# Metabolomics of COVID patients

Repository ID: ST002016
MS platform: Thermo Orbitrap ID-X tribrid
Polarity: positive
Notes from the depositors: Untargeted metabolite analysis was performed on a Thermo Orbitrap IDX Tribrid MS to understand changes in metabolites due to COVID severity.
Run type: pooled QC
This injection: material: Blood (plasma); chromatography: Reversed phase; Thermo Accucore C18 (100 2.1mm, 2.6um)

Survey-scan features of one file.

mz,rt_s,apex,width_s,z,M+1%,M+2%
297.108,203,1.7e5,3,-,-,-
367.991,204,2.4e5,26,-,-,-
102.055,204,1.5e6,9,-,-,-
146.118,204,3.6e5,5,-,-,-
348.014,204,1.6e5,12,-,-,-
221.092,205,1.3e6,5,1,12,-
310.129,205,1.1e6,6,1,16,-
294.096,205,5.3e5,5,-,-,-
101.009,205,2.1e5,18,-,-,-
243.080,205,3.5e5,5,-,-,-
295.129,205,1.7e5,3,-,-,-
258.091,206,8.2e5,5,1,10,-
235.086,206,4.4e5,12,-,-,-
355.011,206,3.0e5,30,-,-,-
136.954,206,2.3e5,22,-,-,-
144.992,206,2.2e5,22,-,-,-
116.986,207,1.9e6,19,-,-,-
237.087,207,1.5e6,4,1,11,-
122.058,207,1.2e6,2,-,-,-
291.163,207,3.8e5,5,-,-,-
143.082,207,2.6e5,20,-,-,-
187.108,207,2.0e5,5,-,-,-
209.090,207,1.7e5,5,-,-,-
186.112,207,8.5e5,5,1,12,-
142.086,207,4.1e5,5,-,-,-
199.108,208,3.8e5,7,-,-,-
148.976,208,2.0e5,3,-,-,-
369.025,208,1.6e5,8,-,-,-
261.145,208,1.6e5,8,-,-,-
317.056,209,2.6e5,28,-,-,-
290.600,209,2.0e5,6,-,-,-
202.039,209,1.8e5,7,-,-,-
221.126,210,3.2e5,6,-,-,-
168.583,210,1.7e5,3,-,-,-
283.097,211,5.0e5,6,1,18,-
218.118,211,2.6e5,3,-,-,-
184.028,211,1.5e6,7,1,8,-
199.144,211,4.5e5,6,1,13,-
98.060,211,3.0e5,8,-,-,-
101.060,211,2.2e5,8,-,-,-
82.065,211,1.9e5,7,-,-,-
101.073,212,7.8e5,7,-,-,-
167.056,212,7.1e5,5,-,-,-
69.034,212,2.4e5,6,-,-,-
357.008,212,1.7e5,15,-,-,-
171.063,212,1.6e5,4,-,-,-
169.097,212,6.8e5,5,-,-,-
100.078,213,8.6e5,5,-,-,-
211.108,213,5.0e5,4,-,-,-
125.071,213,1.0e6,6,-,-,-
170.118,213,3.0e5,3,-,-,-
101.082,214,1.7e5,3,-,-,-
373.208,214,1.5e5,3,-,-,-
102.055,214,1.2e6,8,-,-,-
203.023,214,6.5e5,4,-,-,-
293.088,214,6.5e5,10,-,-,-
173.536,214,3.0e5,3,-,-,-
223.108,214,1.6e5,3,-,-,-
349.085,215,4.2e5,4,-,-,-
348.104,216,9.2e5,5,1,14,-
366.112,216,5.9e5,4,-,-,-
158.027,216,4.5e5,3,-,-,-
170.045,216,1.7e5,5,-,-,-
102.055,216,1.3e6,2,-,-,-
229.155,216,2.7e5,6,-,-,-
302.160,217,7.1e5,4,1,14,-
318.112,217,1.8e5,3,-,-,-
249.090,217,1.7e5,4,-,-,-
430.923,218,2.0e5,5,-,-,-
231.170,218,3.3e5,5,-,-,-
821.886,219,7.9e5,5,1,23,-
293.107,219,5.8e5,15,-,-,-
298.115,220,2.8e5,5,-,-,-
102.055,220,1.4e6,4,1,5,-
430.421,220,6.7e5,12,-,-,-
439.426,220,4.5e5,12,-,-,-
227.103,220,3.3e5,7,-,-,-
211.071,220,3.1e5,5,-,-,-
240.079,220,2.4e5,5,-,-,-
120.045,221,4.9e5,5,-,-,-
179.070,221,3.9e5,4,-,-,-
136.076,221,2.4e5,6,-,-,-
151.061,221,1.6e6,4,-,-,-
100.112,221,5.2e5,6,-,-,-
283.104,221,4.4e5,5,1,22,-
195.076,221,4.0e5,5,-,-,-
157.084,222,3.9e5,5,-,-,-
144.102,222,2.7e5,5,-,-,-
173.069,223,5.9e5,5,1,9,-
219.054,224,3.2e5,5,-,-,-
326.146,224,2.4e5,5,-,-,-
206.085,224,1.7e5,5,-,-,-
334.186,224,3.2e5,4,-,-,-
269.059,225,9.9e5,4,1,11,-
293.089,225,6.9e5,11,-,-,-
167.056,225,4.4e5,4,-,-,-
370.024,225,2.2e5,11,-,-,-
145.043,225,1.8e5,5,-,-,-
227.049,225,1.8e5,4,-,-,-
160.060,225,1.2e6,31,-,-,-
86.097,225,7.8e5,7,1,9,-
176.074,226,3.5e5,11,-,-,-
293.108,227,7.2e5,18,-,-,-
158.081,227,1.5e5,6,-,-,-
102.970,228,4.5e5,37,-,-,-
344.014,228,4.4e5,41,-,-,-
104.948,228,2.0e5,21,-,-,-
294.206,228,1.9e5,5,-,-,-
102.055,228,1.6e6,9,1,6,-
293.088,229,8.2e5,12,-,-,-
294.096,229,5.4e5,25,-,-,-
107.049,229,5.0e5,9,-,-,-
302.196,229,3.1e5,3,-,-,-
337.015,229,2.5e5,14,-,-,-
106.964,229,2.1e5,41,-,-,-
235.085,229,5.6e5,5,-,-,-
134.959,229,5.5e5,43,-,-,-
201.073,229,1.7e5,3,-,-,-
166.528,229,1.6e5,6,-,-,-
358.179,230,1.9e5,10,-,-,-
246.076,230,1.7e5,4,-,-,-
111.044,232,3.7e5,4,-,-,-
127.039,232,1.9e5,32,-,-,-
369.025,232,1.8e5,19,-,-,-
224.116,232,1.4e6,5,1,11,-
243.065,232,2.4e5,5,-,-,-
173.535,232,2.1e5,3,-,-,-
260.043,232,1.9e5,4,-,-,-
274.119,232,1.8e5,3,-,-,-
276.181,233,1.5e6,5,1,14,-
258.024,233,8.9e5,4,-,-,-
227.006,233,7.6e5,3,-,-,-
413.571,233,4.2e5,4,2,29,-
166.123,233,3.5e5,5,-,-,-
89.060,233,2.1e5,4,-,-,-
126.012,233,1.8e5,3,-,-,-
384.568,233,1.6e5,6,-,-,-
324.058,233,1.5e5,3,-,-,-
148.112,233,5.1e5,5,-,-,-
279.075,233,3.7e5,4,-,-,-
240.181,233,2.7e5,3,-,-,-
184.528,233,2.2e5,5,-,-,-
247.058,233,1.7e5,5,-,-,-
219.075,233,1.6e5,4,-,-,-
311.124,234,1.0e6,5,1,18,-
133.086,234,1.9e5,3,-,-,-
209.102,234,7.9e5,5,-,-,-
217.082,236,1.1e6,53,-,-,-
281.113,236,7.1e5,5,1,18,-
220.996,236,5.1e5,7,-,-,-
222.991,236,2.4e5,4,-,-,-
217.998,236,2.0e5,5,-,-,-
166.528,236,1.8e5,8,-,-,-
225.058,236,1.7e5,4,-,-,-
187.045,236,1.6e5,6,-,-,-
321.086,237,3.6e5,5,-,-,-
531.182,237,2.1e5,4,-,-,-
293.089,237,8.2e5,6,-,-,-
221.033,237,7.6e5,7,-,-,-
218.129,237,6.2e5,5,-,-,-
235.085,237,5.3e5,11,-,-,-
171.063,237,3.1e5,4,-,-,-
233.033,237,1.8e5,4,-,-,-
286.104,238,8.5e5,5,1,13,-
224.165,238,7.8e5,13,1,14,-
294.096,238,5.6e5,15,-,-,-
127.087,238,2.5e5,5,-,-,-
139.073,238,1.7e5,5,-,-,-
154.061,238,1.8e6,4,1,6,-
247.129,238,1.0e6,5,1,12,-
334.186,238,7.1e5,5,1,15,-
347.013,238,6.4e5,43,-,-,-
84.081,238,4.4e5,6,-,-,-
234.080,238,1.8e5,5,-,-,-
233.059,238,1.6e5,8,-,-,-
102.055,239,1.8e6,10,-,-,-
112.051,239,4.6e5,4,-,-,-
279.134,239,2.9e5,5,-,-,-
293.108,240,6.2e5,11,-,-,-
256.075,240,2.3e5,5,-,-,-
194.118,240,1.8e5,6,-,-,-
293.089,240,8.2e5,13,-,-,-
290.160,240,7.3e5,4,1,15,-
235.086,240,6.1e5,17,-,-,-
214.090,240,4.8e5,68,-,-,-
245.063,240,4.3e5,7,-,-,-
214.119,240,3.8e5,4,-,-,-
157.084,241,1.7e6,5,1,6,-
219.054,241,8.4e5,5,-,-,-
235.087,241,3.8e5,6,-,-,-
248.095,241,1.0e6,5,1,7,-
79.021,241,5.6e5,12,-,-,-
302.196,242,2.8e5,5,-,-,-
110.060,242,1.5e6,4,1,5,-
88.040,242,3.7e5,30,-,-,-
497.073,242,2.5e5,5,-,-,-
191.082,242,1.8e5,4,-,-,-
236.023,243,1.7e6,5,1,11,-
174.053,243,1.5e6,5,1,9,-
108.045,243,5.9e5,5,-,-,-
